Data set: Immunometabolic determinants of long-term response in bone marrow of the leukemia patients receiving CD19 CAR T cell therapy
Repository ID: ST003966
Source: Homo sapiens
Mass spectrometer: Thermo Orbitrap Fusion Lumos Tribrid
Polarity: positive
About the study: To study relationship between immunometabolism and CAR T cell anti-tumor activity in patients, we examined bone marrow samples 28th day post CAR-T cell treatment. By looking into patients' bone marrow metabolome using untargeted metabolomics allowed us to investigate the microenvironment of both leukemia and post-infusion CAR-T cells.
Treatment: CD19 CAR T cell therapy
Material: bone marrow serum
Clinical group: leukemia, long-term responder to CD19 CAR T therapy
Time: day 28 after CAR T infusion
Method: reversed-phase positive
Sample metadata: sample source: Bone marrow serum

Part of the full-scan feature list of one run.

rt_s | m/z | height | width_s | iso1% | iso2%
86 | 189.0734 | 7.0e5 | 2 | - | -
86 | 245.0769 | 3.4e6 | 3 | 10 | -
86 | 209.0557 | 2.1e6 | 2 | - | -
86 | 189.1234 | 1.8e6 | 3 | - | -
86 | 167.9771 | 1.7e6 | 7 | - | -
86 | 125.9865 | 1.3e6 | 3 | - | -
86 | 155.0451 | 8.0e5 | 3 | - | -
87 | 158.9613 | 4.7e6 | 6 | 3 | -
87 | 142.0862 | 3.4e6 | 3 | - | -
87 | 148.0968 | 2.8e6 | 3 | 8 | -
87 | 137.9868 | 1.5e6 | 5 | - | -
87 | 186.9563 | 1.3e6 | 6 | - | -
87 | 140.9820 | 1.1e6 | 6 | 11 | -
87 | 173.0785 | 6.6e5 | 5 | - | -
87 | 116.9662 | 4.5e6 | 6 | - | -
87 | 141.9586 | 2.8e6 | 5 | - | -
87 | 158.0028 | 1.3e6 | 6 | - | -
87 | 314.1235 | 1.2e6 | 3 | - | -
87 | 192.1594 | 1.1e6 | 3 | - | -
87 | 144.9611 | 6.9e5 | 11 | - | -
87 | 149.0233 | 6.7e5 | 81 | - | -
88 | 145.0495 | 1.0e6 | 13 | - | -
88 | 178.0587 | 7.0e5 | 2 | - | -
88 | 266.9839 | 4.3e6 | 2 | - | -
88 | 191.0175 | 4.2e6 | 2 | - | -
88 | 268.9604 | 8.9e5 | 3 | - | -
88 | 252.9879 | 7.8e5 | 3 | - | -
89 | 337.0639 | 5.0e6 | 2 | - | -
89 | 157.0971 | 3.9e6 | 2 | - | -
89 | 170.0325 | 2.6e6 | 3 | - | -
89 | 152.0090 | 8.9e5 | 2 | - | -
89 | 796.1512 | 7.8e5 | 3 | - | -
89 | 115.0501 | 7.6e5 | 3 | - | -
90 | 617.1315 | 3.8e6 | 2 | 56 | -
90 | 615.6302 | 3.0e6 | 2 | 115 | -
90 | 744.1814 | 2.9e6 | 2 | - | -
90 | 185.0306 | 2.8e6 | 3 | - | -
90 | 104.0528 | 2.4e6 | 2 | - | -
90 | 626.1202 | 2.1e6 | 3 | - | -
90 | 262.1286 | 2.1e6 | 2 | - | -
90 | 625.1195 | 1.9e6 | 3 | - | -
90 | 739.1768 | 1.9e6 | 2 | - | -
90 | 280.1390 | 1.7e6 | 2 | - | -
90 | 939.1930 | 1.7e6 | 2 | - | -
90 | 770.1652 | 1.6e6 | 2 | - | -
90 | 166.0723 | 1.5e6 | 2 | - | -
90 | 258.1787 | 1.2e6 | 2 | - | -
90 | 636.1034 | 1.2e6 | 2 | - | -
90 | 240.1681 | 1.0e6 | 2 | - | -
90 | 453.5622 | 9.4e5 | 2 | - | -
90 | 142.0247 | 8.8e5 | 3 | - | -
90 | 228.1683 | 8.5e5 | 3 | - | -
90 | 199.0825 | 8.1e5 | 4 | - | -
90 | 635.1028 | 7.5e5 | 2 | 106 | -
90 | 459.0606 | 6.6e5 | 2 | - | -
90 | 158.1175 | 6.6e5 | 3 | - | -
90 | 742.1786 | 3.3e6 | 2 | - | -
90 | 301.5727 | 3.1e6 | 3 | - | -
90 | 740.1771 | 2.6e6 | 2 | - | -
90 | 273.0843 | 2.6e6 | 2 | - | -
90 | 628.1225 | 2.3e6 | 3 | 36 | 83
90 | 393.0157 | 2.0e6 | 3 | - | -
90 | 627.1221 | 2.0e6 | 3 | - | -
90 | 636.6046 | 1.9e6 | 3 | 76 | -
90 | 119.0352 | 1.9e6 | 2 | - | -
90 | 146.0270 | 1.8e6 | 2 | - | -
90 | 416.5653 | 1.5e6 | 3 | - | -
90 | 454.5627 | 1.5e6 | 2 | - | -
90 | 178.2883 | 1.4e6 | 4 | - | -
90 | 181.0721 | 1.2e6 | 4 | - | -
90 | 454.0625 | 9.7e5 | 2 | - | -
90 | 380.5546 | 9.1e5 | 2 | - | -
90 | 832.1228 | 8.8e5 | 2 | - | -
90 | 375.0465 | 8.7e5 | 2 | - | -
90 | 376.0477 | 7.2e5 | 2 | - | -
90 | 718.1305 | 7.2e5 | 3 | - | -
90 | 148.0425 | 6.7e5 | 2 | - | -
90 | 758.0985 | 6.6e5 | 2 | - | -
90 | 413.0219 | 6.2e5 | 3 | - | -
91 | 159.0277 | 5.2e6 | 3 | - | -
91 | 415.5645 | 2.1e6 | 3 | 46 | -
91 | 415.0642 | 2.0e6 | 2 | - | -
91 | 414.5640 | 1.7e6 | 2 | - | -
91 | 128.9507 | 1.7e6 | 3 | - | -
91 | 414.0637 | 1.3e6 | 2 | - | -
91 | 378.5526 | 1.1e6 | 3 | 75 | -
91 | 828.1195 | 1.1e6 | 2 | 80 | 97
91 | 379.5539 | 8.5e5 | 3 | 59 | -
91 | 378.0529 | 8.4e5 | 2 | - | -
91 | 158.1539 | 8.3e5 | 4 | - | -
91 | 361.0257 | 7.7e5 | 2 | - | -
91 | 205.9872 | 6.4e5 | 2 | - | -
91 | 313.0239 | 4.0e6 | 3 | - | -
91 | 233.9823 | 3.8e6 | 3 | - | -
91 | 314.0231 | 3.7e6 | 3 | - | -
91 | 205.0287 | 2.9e6 | 3 | - | -
91 | 142.9818 | 2.8e6 | 4 | - | -
91 | 113.9636 | 2.3e6 | 10 | - | -
91 | 188.9874 | 2.2e6 | 5 | - | -
91 | 244.9938 | 1.9e6 | 3 | - | -
91 | 130.9664 | 1.3e6 | 3 | - | -
91 | 168.9815 | 1.1e6 | 5 | - | -
91 | 140.9869 | 1.1e6 | 3 | - | -
91 | 174.9915 | 1.1e6 | 3 | - | -
91 | 215.0030 | 1.1e6 | 3 | - | -
91 | 190.9832 | 9.6e5 | 3 | - | -
91 | 216.9988 | 9.2e5 | 3 | - | -
91 | 144.9776 | 8.3e5 | 3 | - | -
91 | 171.9765 | 7.8e5 | 3 | - | -
91 | 241.0026 | 6.9e5 | 3 | - | -
92 | 270.9928 | 1.9e6 | 3 | - | -
92 | 144.1019 | 1.9e6 | 6 | - | -
92 | 125.9862 | 1.3e6 | 12 | - | -
92 | 135.0029 | 1.0e6 | 3 | - | -
92 | 198.9717 | 9.6e5 | 6 | - | -
92 | 169.9806 | 7.6e5 | 6 | - | -
92 | 337.0010 | 6.6e5 | 3 | - | -
93 | 121.0396 | 6.5e5 | 3 | - | -
94 | 421.0396 | 2.3e6 | 3 | 18 | -
94 | 340.0024 | 2.0e6 | 5 | 9 | -
94 | 349.0182 | 1.6e6 | 5 | 17 | 58
94 | 141.0150 | 9.7e5 | 3 | - | -
94 | 802.1921 | 9.2e5 | 5 | 22 | 74
94 | 331.0076 | 6.9e5 | 5 | - | -
94 | 241.0234 | 1.1e6 | 6 | - | -
94 | 132.0370 | 1.1e6 | 5 | - | -
94 | 131.0307 | 8.9e5 | 5 | - | -
94 | 459.0101 | 8.5e5 | 6 | 18 | -
94 | 129.0182 | 8.5e5 | 2 | - | -
95 | 292.0054 | 6.9e5 | 7 | - | -
95 | 187.0714 | 2.6e6 | 3 | 8 | -
95 | 458.2314 | 7.6e5 | 2 | - | -
95 | 469.6357 | 7.4e5 | 2 | - | -
95 | 151.0539 | 6.1e5 | 6 | - | -
96 | 469.8362 | 1.1e6 | 2 | - | -
96 | 295.9765 | 1.1e6 | 7 | - | -
97 | 523.9829 | 4.3e6 | 2 | - | -
97 | 523.7322 | 3.8e6 | 2 | 68 | -
97 | 437.0282 | 3.1e6 | 5 | 18 | 7
97 | 210.0608 | 2.3e6 | 6 | 8 | -
97 | 446.0230 | 2.1e6 | 6 | 37 | -
97 | 137.9868 | 2.0e6 | 4 | - | -
97 | 197.0594 | 1.3e6 | 6 | - | -
97 | 179.0489 | 1.2e6 | 6 | - | -
97 | 524.4845 | 1.0e6 | 2 | - | -
97 | 141.0151 | 9.6e5 | 3 | - | -
97 | 216.0328 | 7.8e5 | 5 | - | -
97 | 697.9742 | 7.5e5 | 2 | - | -
97 | 417.0696 | 7.5e5 | 6 | - | -
97 | 454.9851 | 7.3e5 | 5 | 17 | -
97 | 419.3882 | 6.6e5 | 2 | - | -
97 | 187.0019 | 6.5e5 | 6 | - | -
97 | 509.8519 | 6.1e5 | 2 | - | -
97 | 433.3949 | 6.0e5 | 2 | - | -
97 | 433.0031 | 2.5e6 | 5 | 16 | -
97 | 441.9979 | 1.3e6 | 5 | 43 | -
97 | 129.0182 | 1.2e6 | 3 | - | -
97 | 123.0804 | 1.0e6 | 3 | - | -
97 | 139.0026 | 8.2e5 | 5 | - | -
97 | 471.9589 | 8.2e5 | 2 | - | -
97 | 178.0533 | 7.6e5 | 3 | - | -
97 | 319.0660 | 7.3e5 | 2 | - | -
97 | 143.0339 | 7.2e5 | 32 | - | -
97 | 413.0447 | 6.3e5 | 5 | - | -
98 | 140.9820 | 1.6e6 | 6 | - | -
98 | 144.1019 | 1.2e6 | 10 | - | -
98 | 247.0076 | 1.2e6 | 6 | - | -
98 | 241.1548 | 1.0e6 | 9 | - | -
98 | 138.9860 | 1.9e6 | 8 | - | -
98 | 129.0528 | 1.2e6 | 3 | - | -
98 | 194.1175 | 1.1e6 | 4 | - | -
98 | 131.0526 | 8.5e5 | 2 | - | -
98 | 116.1069 | 7.0e5 | 2 | - | -
98 | 118.1226 | 6.3e5 | 2 | - | -
99 | 248.1493 | 1.5e6 | 2 | - | -
99 | 148.0968 | 1.3e6 | 2 | - | -
99 | 200.1281 | 9.3e5 | 2 | - | -
99 | 154.0474 | 9.0e5 | 3 | - | -
99 | 129.0521 | 8.9e5 | 4 | - | -
99 | 114.0549 | 8.7e5 | 5 | - | -
99 | 267.0588 | 2.2e6 | 2 | - | -
99 | 245.0769 | 1.6e6 | 3 | - | -
99 | 118.0650 | 1.2e6 | 2 | - | -
99 | 436.0470 | 1.2e6 | 2 | - | -
99 | 137.0597 | 1.1e6 | 3 | - | -
99 | 279.0091 | 1.0e6 | 3 | - | -
99 | 335.0237 | 9.5e5 | 3 | - | -
100 | 227.9984 | 2.8e6 | 3 | - | -
100 | 367.0251 | 2.6e6 | 3 | 17 | -
100 | 152.0318 | 2.4e6 | 3 | - | -
100 | 204.0631 | 1.9e6 | 3 | - | -
100 | 259.0925 | 1.9e6 | 3 | 14 | -
100 | 121.0648 | 1.7e6 | 3 | - | -
100 | 502.0938 | 1.4e6 | 2 | 31 | -
100 | 288.1896 | 1.2e6 | 3 | - | -
100 | 450.0625 | 1.1e6 | 2 | - | -
100 | 229.9943 | 7.0e5 | 3 | - | -
100 | 237.9826 | 7.0e5 | 3 | - | -
100 | 341.0262 | 6.2e5 | 2 | - | -
101 | 138.9859 | 2.1e6 | 3 | - | -
101 | 140.9820 | 1.9e6 | 3 | - | -
102 | 137.0458 | 2.7e6 | 8 | - | -
102 | 173.0785 | 7.2e5 | 21 | - | -
102 | 130.0079 | 1.1e6 | 11 | - | -
103 | 113.9637 | 2.0e6 | 6 | - | -
103 | 146.0812 | 1.1e6 | 3 | - | -
103 | 200.1281 | 8.6e5 | 3 | - | -
104 | 137.9869 | 2.6e6 | 16 | - | -
104 | 130.0079 | 1.0e6 | 6 | - | -
104 | 217.9596 | 7.7e5 | 6 | - | -
104 | 190.9931 | 1.9e6 | 12 | - | -
105 | 140.9820 | 1.9e6 | 7 | - | -
105 | 151.0965 | 6.9e5 | 56 | - | -
106 | 322.0770 | 1.2e6 | 4 | 10 | -
106 | 171.1128 | 3.9e6 | 3 | 9 | -
106 | 162.9981 | 1.4e6 | 22 | - | -
107 | 113.9637 | 2.3e6 | 139 | - | -
107 | 231.0841 | 2.3e6 | 3 | 9 | -
108 | 244.0234 | 1.5e6 | 5 | - | -
108 | 226.0129 | 1.1e6 | 5 | - | -
108 | 283.0577 | 4.9e6 | 3 | 8 | -
108 | 202.9967 | 4.0e6 | 5 | 2 | 13
108 | 420.0742 | 2.0e6 | 3 | 15 | -
108 | 316.0329 | 2.0e6 | 3 | - | -
108 | 305.0427 | 1.7e6 | 3 | - | -
108 | 202.0325 | 1.6e6 | 6 | - | -
108 | 405.1095 | 1.6e6 | 3 | - | -
108 | 306.0423 | 1.3e6 | 3 | - | -
108 | 267.0802 | 1.3e6 | 3 | 17 | 11
108 | 167.0229 | 1.2e6 | 4 | - | -
108 | 218.0050 | 1.1e6 | 4 | - | -
108 | 329.0198 | 1.0e6 | 4 | 13 | -
108 | 287.0796 | 9.5e5 | 3 | - | -
108 | 299.0302 | 9.4e5 | 3 | - | -
108 | 429.0897 | 9.2e5 | 3 | 19 | -
108 | 202.0006 | 8.7e5 | 5 | - | -
108 | 201.9905 | 8.7e5 | 5 | - | -
108 | 411.0793 | 8.0e5 | 3 | - | -
108 | 491.0171 | 7.4e5 | 4 | 27 | 28
108 | 289.0752 | 7.0e5 | 3 | - | -
108 | 325.0486 | 7.0e5 | 3 | - | -
108 | 379.0591 | 6.8e5 | 4 | - | -
108 | 222.9839 | 6.8e5 | 5 | - | -
108 | 321.0537 | 6.0e5 | 3 | - | -
108 | 140.9884 | 6.0e5 | 4 | - | -
111 | 130.0080 | 1.1e6 | 3 | - | -
112 | 125.9862 | 1.1e6 | 5 | - | -
113 | 169.0971 | 1.2e6 | 4 | 8 | -
114 | 125.9862 | 1.3e6 | 3 | - | -
116 | 130.0080 | 1.2e6 | 5 | - | -
116 | 130.9665 | 8.8e5 | 14 | - | -
116 | 137.9869 | 2.7e6 | 9 | 3 | 22
116 | 138.9860 | 2.5e6 | 13 | 6 | 81
116 | 182.9852 | 7.5e5 | 144 | - | -
118 | 128.9508 | 1.2e6 | 15 | - | -
119 | 130.0080 | 1.2e6 | 7 | - | -
119 | 145.0495 | 7.1e5 | 9 | - | -
120 | 133.1051 | 1.7e6 | 2 | - | -
120 | 262.0381 | 7.2e5 | 6 | - | -
122 | 226.0937 | 4.6e6 | 5 | 8 | -
122 | 152.0567 | 3.7e6 | 5 | 5 | -
122 | 184.9925 | 2.4e6 | 5 | 4 | 23
122 | 212.9873 | 1.5e6 | 5 | - | -
122 | 147.0474 | 8.2e5 | 4 | - | -
122 | 357.0669 | 7.8e5 | 6 | 20 | -
122 | 299.0243 | 6.2e5 | 3 | - | -
122 | 271.0293 | 6.0e5 | 3 | - | -
122 | 128.9508 | 1.2e6 | 2 | - | -
122 | 130.9665 | 8.3e5 | 14 | - | -
124 | 154.0838 | 6.8e5 | 5 | - | -
126 | 126.1364 | 2.0e6 | 120 | - | -
126 | 137.0458 | 1.3e6 | 13 | - | -
127 | 138.9860 | 2.3e6 | 6 | - | -
127 | 137.0458 | 1.3e6 | 2 | - | -
127 | 145.0495 | 6.7e5 | 3 | - | -
128 | 167.1630 | 3.3e6 | 5 | 8 | -
128 | 130.0080 | 1.1e6 | 5 | - | -
131 | 128.9508 | 1.2e6 | 10 | - | -
131 | 145.0495 | 7.0e5 | 3 | - | -
131 | 120.0235 | 6.3e5 | 8 | - | -
132 | 125.9862 | 1.4e6 | 9 | - | -
132 | 159.1128 | 6.3e5 | 6 | - | -
134 | 170.9767 | 6.7e5 | 121 | - | -
135 | 145.0495 | 8.5e5 | 5 | 7 | -
135 | 120.0235 | 6.7e5 | 7 | - | -
136 | 269.0881 | 1.3e6 | 5 | 12 | -
137 | 184.9925 | 1.0e6 | 5 | - | -
138 | 129.0658 | 1.4e6 | 2 | - | -
141 | 141.9586 | 3.8e6 | 33 | - | -
141 | 138.9860 | 2.7e6 | 14 | - | -
141 | 158.0029 | 2.5e6 | 163 | 6 | -
141 | 140.9820 | 2.4e6 | 14 | 9 | -
141 | 130.0079 | 1.3e6 | 11 | - | -
141 | 130.9664 | 9.9e5 | 16 | - | -
141 | 128.0192 | 6.0e5 | 20 | - | -
143 | 141.9586 | 3.7e6 | 4 | - | -
143 | 137.9869 | 3.0e6 | 39 | 2 | 21
143 | 140.9820 | 2.3e6 | 3 | 8 | -
146 | 153.0659 | 2.8e6 | 3 | - | -
146 | 125.9862 | 1.6e6 | 12 | - | -
148 | 140.9820 | 2.2e6 | 7 | - | -
148 | 145.0495 | 6.8e5 | 20 | - | -
150 | 130.0079 | 1.3e6 | 11 | - | -
151 | 141.9586 | 3.6e6 | 5 | - | -
151 | 130.9664 | 8.8e5 | 34 | - | -
153 | 140.9820 | 2.2e6 | 2 | 8 | -
155 | 140.9820 | 2.2e6 | 5 | - | -
157 | 184.9925 | 2.6e6 | 5 | 3 | 9
157 | 203.0030 | 7.3e5 | 5 | - | -
157 | 156.9975 | 6.9e5 | 6 | 8 | 23
157 | 128.9507 | 1.4e6 | 60 | - | -
158 | 141.9586 | 3.7e6 | 8 | - | -
159 | 120.0236 | 6.5e5 | 10 | - | -
159 | 116.9661 | 5.1e6 | 58 | - | -
161 | 125.9862 | 1.5e6 | 4 | - | -
161 | 130.0079 | 1.3e6 | 2 | - | -
164 | 141.9586 | 3.6e6 | 9 | - | -
164 | 140.9820 | 2.4e6 | 6 | 8 | -
165 | 145.0495 | 6.9e5 | 3 | 10 | -
166 | 125.9862 | 1.5e6 | 3 | - | -
166 | 130.0079 | 1.3e6 | 15 | - | -
168 | 140.9820 | 2.2e6 | 9 | - | -
169 | 145.0495 | 6.6e5 | 2 | - | -
169 | 120.0236 | 6.3e5 | 7 | - | -
170 | 125.9862 | 1.7e6 | 4 | - | -
171 | 151.0965 | 6.8e5 | 55 | - | -
175 | 138.9861 | 2.7e6 | 33 | - | -
176 | 145.0495 | 7.2e5 | 9 | - | -
177 | 137.9869 | 2.9e6 | 52 | - | -
177 | 140.9820 | 2.3e6 | 8 | - | -
177 | 125.9862 | 1.8e6 | 7 | - | -
177 | 120.0236 | 6.9e5 | 11 | - | -
178 | 138.9861 | 2.6e6 | 45 | - | -
178 | 128.0192 | 6.6e5 | 6 | - | -
179 | 141.9586 | 3.8e6 | 27 | - | -
181 | 130.0079 | 1.3e6 | 9 | - | -
181 | 128.0192 | 7.0e5 | 6 | - | -
181 | 145.0495 | 7.2e5 | 7 | - | -
183 | 140.9820 | 2.2e6 | 13 | - | -
187 | 130.0079 | 1.3e6 | 2 | 4 | 32
188 | 145.0495 | 6.9e5 | 6 | - | -
188 | 128.0192 | 6.4e5 | 4 | - | -
190 | 149.0233 | 6.5e5 | 16 | 9 | -
190 | 120.0235 | 6.5e5 | 6 | - | -
191 | 128.0192 | 6.4e5 | 3 | - | -
192 | 130.0079 | 1.2e6 | 5 | - | -
195 | 125.9862 | 1.5e6 | 2 | - | -
195 | 120.0235 | 6.3e5 | 6 | - | -
197 | 128.9507 | 1.1e6 | 3 | - | -
197 | 125.9862 | 1.6e6 | 3 | - | -
199 | 130.0079 | 1.2e6 | 3 | - | -
200 | 125.9862 | 1.7e6 | 2 | - | -
203 | 145.0495 | 7.5e5 | 17 | - | -
203 | 120.0235 | 6.5e5 | 9 | - | -
203 | 128.9507 | 1.1e6 | 9 | - | -
203 | 128.0192 | 6.6e5 | 17 | - | -
204 | 125.9862 | 1.7e6 | 10 | - | -
204 | 151.0964 | 6.3e5 | 3 | - | -
204 | 126.9505 | 6.3e5 | 16 | - | -
204 | 159.9691 | 6.2e5 | 196 | - | -
208 | 130.0079 | 1.3e6 | 10 | - | -
208 | 128.9507 | 1.1e6 | 7 | - | -
208 | 140.9820 | 2.2e6 | 7 | 10 | -
208 | 173.0785 | 7.2e5 | 13 | - | -
209 | 151.0965 | 8.2e5 | 23 | - | -
212 | 125.9862 | 1.7e6 | 5 | 4 | -
212 | 130.0079 | 1.1e6 | 2 | - | -
216 | 145.0495 | 7.4e5 | 5 | - | -
216 | 128.9507 | 1.1e6 | 6 | - | -
217 | 137.9869 | 2.8e6 | 31 | - | -
218 | 125.9862 | 1.6e6 | 3 | - | -
218 | 126.9505 | 6.5e5 | 9 | - | -
220 | 141.9586 | 3.8e6 | 20 | - | -
220 | 209.0921 | 2.9e6 | 6 | 12 | 2
220 | 192.0656 | 1.1e6 | 6 | 12 | -
220 | 130.9664 | 7.8e5 | 116 | - | -
220 | 115.9700 | 7.1e5 | 17 | - | -
220 | 120.0235 | 6.9e5 | 15 | - | -
220 | 140.9820 | 2.3e6 | 7 | - | -
220 | 130.0079 | 1.2e6 | 4 | - | -
220 | 135.9453 | 7.8e5 | 6 | - | -
220 | 149.0233 | 6.1e5 | 9 | - | -
221 | 145.0495 | 7.0e5 | 6 | - | -
223 | 130.0079 | 1.2e6 | 3 | - | -
225 | 145.0495 | 7.4e5 | 6 | - | -
227 | 126.9505 | 7.2e5 | 7 | - | -
227 | 135.9453 | 6.9e5 | 4 | - | -
227 | 120.0236 | 6.1e5 | 10 | - | -
228 | 140.9820 | 2.0e6 | 5 | - | -
228 | 130.0079 | 1.3e6 | 3 | - | -
228 | 151.0965 | 7.2e5 | 3 | - | -
231 | 141.9586 | 3.7e6 | 6 | - | -
231 | 138.9861 | 2.4e6 | 15 | - | -
231 | 125.9862 | 1.6e6 | 3 | - | -
232 | 146.0634 | 1.2e6 | 8 | - | -
232 | 128.0192 | 7.0e5 | 5 | 13 | -
233 | 130.0079 | 1.2e6 | 8 | - | -
233 | 145.0495 | 7.0e5 | 5 | 12 | -
234 | 126.9505 | 7.5e5 | 8 | - | -
234 | 151.0965 | 6.4e5 | 10 | - | -
